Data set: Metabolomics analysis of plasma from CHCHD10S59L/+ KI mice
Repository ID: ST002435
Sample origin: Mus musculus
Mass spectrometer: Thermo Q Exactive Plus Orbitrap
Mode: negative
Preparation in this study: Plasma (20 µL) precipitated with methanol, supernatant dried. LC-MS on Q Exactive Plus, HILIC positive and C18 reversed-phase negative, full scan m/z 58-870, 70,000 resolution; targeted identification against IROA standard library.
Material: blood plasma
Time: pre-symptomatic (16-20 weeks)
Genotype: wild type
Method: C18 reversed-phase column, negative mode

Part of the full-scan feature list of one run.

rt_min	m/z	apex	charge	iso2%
5.63	195.077	1.5e5	-	-
5.64	118.926	2.8e5	-	-
5.65	184.061	5.9e5	1	-
5.65	286.091	3.6e5	1	-
5.66	318.029	1.6e5	-	-
5.70	176.038	7.1e5	-	-
5.71	101.060	3.6e5	1	-
5.72	202.018	1.9e5	-	-
5.72	146.938	2.7e5	-	-
5.73	357.083	3.2e5	1	-
5.78	200.092	1.8e5	-	-
5.78	109.065	1.8e5	-	-
5.79	153.055	1.7e5	-	-
5.80	115.039	8.3e5	-	-
5.80	174.828	3.6e5	-	-
5.80	118.926	2.7e5	-	-
5.81	365.136	5.9e5	1	3
5.82	203.082	1.5e5	-	-
5.87	118.926	2.9e5	-	-
5.89	117.918	1.9e5	-	-
5.93	168.066	1.6e5	-	-
5.93	164.035	1.5e5	-	-
5.95	93.033	4.5e5	1	-
6.01	187.061	2.4e5	-	-
6.02	163.039	1.6e5	-	-
6.02	249.038	2.8e5	1	-
6.06	202.108	1.7e5	-	-
6.14	122.893	3.2e5	-	-
6.20	204.981	2.1e5	-	-
6.20	270.121	1.6e5	-	-
6.22	157.050	1.8e5	-	-
6.24	143.034	2.2e5	-	-
6.26	131.070	3.0e5	-	-
6.26	118.926	3.0e5	-	-
6.26	289.974	2.9e5	-	-
6.27	259.130	3.4e5	1	-
6.29	202.108	5.6e5	1	-
6.29	101.060	4.6e5	-	-
6.30	156.066	9.5e5	1	-
6.30	229.003	1.6e5	-	-
6.30	167.032	8.1e5	-	-
6.30	274.003	3.6e5	-	-
6.30	136.871	3.4e5	-	-
6.30	180.030	2.0e5	-	-
6.32	146.053	4.0e5	-	-
6.32	118.926	2.7e5	-	-
6.34	158.081	9.2e5	1	-
6.37	101.023	3.7e5	-	-
6.39	144.045	4.3e5	-	-
6.40	262.141	2.1e5	-	-
6.40	102.956	7.1e5	-	-
6.40	132.867	6.2e5	-	-
6.40	231.932	6.0e5	-	-
6.40	134.864	3.2e5	-	-
6.40	248.961	3.0e5	-	-
6.40	344.999	2.9e5	-	-
6.40	162.838	2.9e5	-	-
6.40	104.953	2.7e5	-	-
6.40	215.033	2.1e5	-	-
6.40	187.941	2.1e5	-	-
6.40	94.924	1.8e5	-	-
6.40	136.862	1.8e5	-	-
6.40	342.000	1.6e5	-	-
6.40	187.873	1.5e5	-	-
6.41	209.834	2.0e5	-	-
6.41	128.959	1.7e5	-	-
6.41	276.157	3.4e5	-	-
6.44	169.014	4.1e5	-	-
6.45	199.061	1.7e5	-	-
6.46	190.054	5.2e5	1	6
6.50	281.112	1.8e5	1	-
6.51	171.066	1.9e5	-	-
6.51	219.087	7.2e5	1	-
6.51	222.077	4.9e5	-	-
6.53	285.182	1.5e5	1	-
6.54	118.926	3.2e5	-	-
6.58	226.070	3.0e5	1	-
6.59	174.022	6.7e5	1	6
6.60	118.926	2.9e5	-	-
6.61	122.893	3.6e5	-	-
6.62	212.093	3.1e5	1	-
6.62	118.926	2.6e5	-	-
6.63	118.926	2.7e5	-	-
6.64	159.859	2.0e5	-	-
6.64	144.923	7.9e5	-	-
6.64	269.067	2.3e5	-	-
6.67	189.076	1.7e5	-	-
6.69	217.865	4.6e5	-	-
6.70	118.926	3.2e5	-	-
6.70	215.868	6.9e5	-	-
6.71	162.019	2.0e5	-	-
6.71	139.039	2.1e5	-	-
6.74	202.108	7.5e5	1	-
6.76	289.051	2.8e5	-	-
6.77	321.149	6.0e5	1	-
6.77	122.024	3.5e5	-	-
6.77	123.031	7.9e5	1	-
6.77	281.972	2.7e5	1	-
6.77	272.016	2.5e5	1	-
6.77	352.917	1.9e5	-	-
